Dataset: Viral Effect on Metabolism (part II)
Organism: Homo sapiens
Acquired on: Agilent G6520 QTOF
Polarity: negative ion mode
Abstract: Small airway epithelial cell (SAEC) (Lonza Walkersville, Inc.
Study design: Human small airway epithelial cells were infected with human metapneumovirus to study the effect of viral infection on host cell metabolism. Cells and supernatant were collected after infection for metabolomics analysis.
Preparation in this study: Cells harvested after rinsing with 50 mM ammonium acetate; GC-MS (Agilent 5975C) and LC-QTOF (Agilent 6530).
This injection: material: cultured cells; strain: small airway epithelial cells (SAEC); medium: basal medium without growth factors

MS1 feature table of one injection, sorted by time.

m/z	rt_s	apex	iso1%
345.090	1876	2.6e3	-
539.312	1877	1.2e3	-
366.152	1877	1.2e3	-
210.921	1878	1.6e3	-
156.950	1879	2.1e3	-
439.111	1880	1.5e3	-
345.005	1881	2.2e3	-
444.973	1881	1.7e3	-
195.045	1881	1.5e3	-
489.297	1881	1.4e3	-
419.252	1881	1.4e3	-
417.259	1881	1.4e3	-
285.257	1881	1.2e3	-
380.979	1882	2.0e3	-
590.344	1882	1.3e3	-
443.090	1883	1.9e3	-
341.028	1883	1.8e3	-
276.104	1883	1.6e3	-
277.057	1883	1.5e3	-
591.337	1883	1.4e3	-
504.234	1883	1.4e3	-
287.047	1884	1.7e3	-
423.098	1884	1.5e3	-
365.246	1884	1.5e3	-
250.038	1884	1.3e3	-
157.033	1885	1.5e3	-
267.038	1885	1.3e3	-
135.972	1885	1.2e3	-
138.941	1886	1.3e3	-
185.154	1886	1.2e3	-
268.155	1887	1.3e3	-
301.077	1887	1.2e3	-
417.266	1888	1.3e3	-
474.279	1890	1.4e3	-
208.936	1890	1.3e3	-
183.009	1890	1.3e3	-
194.985	1890	1.3e3	-
295.182	1892	1.7e3	-
366.108	1893	1.7e3	-
435.276	1894	1.8e3	-
307.160	1894	1.2e3	-
269.247	1895	1.9e3	-
258.921	1896	1.5e3	-
248.052	1898	2.4e3	-
365.237	1898	1.2e3	-
463.286	1899	1.6e3	-
473.283	1899	1.6e3	-
178.046	1899	1.3e3	-
352.037	1900	2.3e3	-
489.300	1900	1.5e3	-
138.939	1901	1.3e3	-
261.127	1902	2.3e3	-
404.230	1902	1.3e3	-
145.032	1902	1.2e3	-
112.987	1907	1.3e3	-
446.275	1908	1.6e3	-
327.017	1909	2.5e3	-
195.041	1910	1.7e3	-
356.995	1910	1.4e3	-
555.203	1910	1.3e3	-
345.087	1911	2.3e3	-
261.126	1911	1.7e3	-
504.230	1911	1.2e3	-
311.167	1912	2.6e3	-
307.015	1912	2.2e3	-
956.970	1912	1.5e3	-
137.030	1912	1.5e3	-
257.237	1912	1.4e3	-
347.089	1912	1.3e3	-
489.292	1912	1.3e3	-
969.001	1912	1.2e3	-
435.269	1913	1.6e3	-
309.083	1913	1.2e3	-
418.251	1914	1.9e3	-
234.050	1914	1.7e3	-
289.114	1917	1.4e3	-
497.276	1917	1.3e3	-
210.919	1917	1.2e3	-
475.299	1918	2.2e3	-
341.031	1918	2.2e3	-
473.285	1918	1.7e3	-
352.088	1918	1.7e3	-
277.056	1919	1.8e3	-
366.053	1919	1.7e3	-
156.953	1919	1.7e3	-
315.252	1921	1.5e3	-
391.233	1923	1.7e3	-
339.194	1923	1.4e3	-
292.893	1923	1.2e3	-
391.239	1924	1.8e3	-
372.112	1924	1.6e3	-
178.987	1925	1.4e3	-
504.238	1926	1.5e3	-
462.280	1929	1.5e3	-
185.154	1929	1.2e3	-
215.038	1930	2.2e3	-
194.940	1930	1.9e3	-
235.105	1930	1.3e3	-
207.014	1931	1.9e3	-
156.948	1934	1.9e3	-
